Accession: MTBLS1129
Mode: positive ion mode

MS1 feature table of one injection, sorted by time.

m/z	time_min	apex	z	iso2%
259.986	2.52	7.9e3	-	-
585.375	2.52	1.1e4	-	-
239.966	2.52	7.6e3	-	-
364.188	2.52	4.4e3	-	-
482.920	2.52	3.5e3	-	-
402.417	2.53	2.2e4	-	-
776.355	2.53	1.9e4	2	-
388.934	2.53	1.8e4	2	-
388.682	2.53	1.7e4	2	-
617.324	2.53	1.6e4	-	-
803.317	2.53	1.2e4	2	-
417.244	2.53	1.1e4	1	-
842.375	2.53	7.3e3	1	-
411.650	2.53	7.0e3	-	-
622.298	2.53	7.0e3	-	-
398.668	2.53	6.8e3	-	-
715.838	2.53	6.7e3	2	-
541.206	2.53	6.7e3	-	-
745.377	2.53	6.6e3	-	-
393.676	2.53	6.6e3	-	-
557.253	2.53	6.6e3	2	-
457.213	2.53	6.2e3	2	-
618.320	2.53	5.5e3	-	-
304.160	2.53	5.4e3	-	-
913.404	2.53	5.0e3	-	-
406.156	2.53	4.9e3	-	-
765.655	2.53	4.7e3	2	-
402.911	2.53	4.6e3	-	-
314.545	2.53	4.5e3	-	-
490.212	2.53	2.5e4	3	-
488.284	2.53	1.9e4	1	-
530.559	2.53	1.8e4	3	-
393.430	2.53	1.6e4	-	-
548.531	2.53	1.1e4	3	-
521.733	2.53	9.7e3	2	-
528.560	2.53	9.4e3	3	-
795.833	2.53	9.3e3	-	-
543.205	2.53	8.1e3	3	-
398.167	2.53	7.8e3	-	-
146.060	2.53	5.1e3	-	-
504.912	2.53	4.9e3	-	-
411.901	2.53	4.7e3	-	-
396.423	2.53	4.7e3	-	-
484.885	2.53	4.4e3	-	-
437.748	2.53	4.2e3	-	-
787.345	2.53	4.0e3	-	-
420.923	2.54	9.5e3	3	-
195.086	2.54	8.7e3	-	-
737.845	2.54	5.2e3	2	-
663.854	2.54	4.6e3	-	-
630.878	2.54	4.0e3	2	-
594.801	2.54	1.1e4	2	-
589.025	2.54	5.1e3	-	-
409.859	2.54	4.2e3	3	-
307.393	2.54	3.6e3	-	-
471.219	2.55	8.5e3	2	-
507.282	2.55	6.4e3	2	-
560.259	2.55	5.7e3	3	-
820.902	2.55	5.1e3	-	-
405.222	2.55	3.6e3	-	-
344.227	2.56	1.9e4	1	-
642.287	2.56	5.8e3	-	-
130.157	2.56	4.1e3	-	-
481.225	2.56	8.0e3	-	-
424.901	2.56	4.7e3	3	-
365.155	2.56	4.6e3	-	-
470.010	2.56	4.0e3	-	-
547.760	2.57	9.0e3	2	-
218.151	2.57	7.5e3	1	-
257.975	2.57	6.0e3	-	-
169.045	2.57	5.2e3	-	-
552.266	2.57	4.6e3	-	-
519.248	2.57	4.2e3	2	-
469.761	2.57	3.8e3	-	-
463.909	2.57	1.1e4	3	-
373.280	2.57	8.7e3	-	-
218.974	2.57	5.2e3	-	-
415.561	2.57	5.1e3	3	-
89.507	2.57	3.8e3	-	-
358.201	2.58	1.0e4	-	-
378.157	2.58	4.6e3	-	-
236.070	2.58	4.4e3	-	-
332.656	2.58	4.3e3	-	-
559.355	2.58	1.1e4	-	-
451.220	2.58	3.6e3	-	-
471.597	2.59	1.3e4	3	-
386.732	2.59	1.1e4	2	-
272.933	2.59	8.8e3	-	-
443.259	2.59	6.9e3	1	-
236.999	2.59	5.3e3	-	-
126.994	2.59	5.2e3	-	-
612.977	2.59	4.2e3	3	-
401.837	2.59	1.5e4	3	-
345.201	2.59	1.0e4	3	-
392.231	2.59	6.2e3	-	-
295.163	2.59	5.6e3	-	-
602.249	2.59	5.2e3	2	-
147.035	2.59	4.6e3	-	-
554.287	2.60	3.7e3	-	-
451.212	2.60	3.6e3	-	-
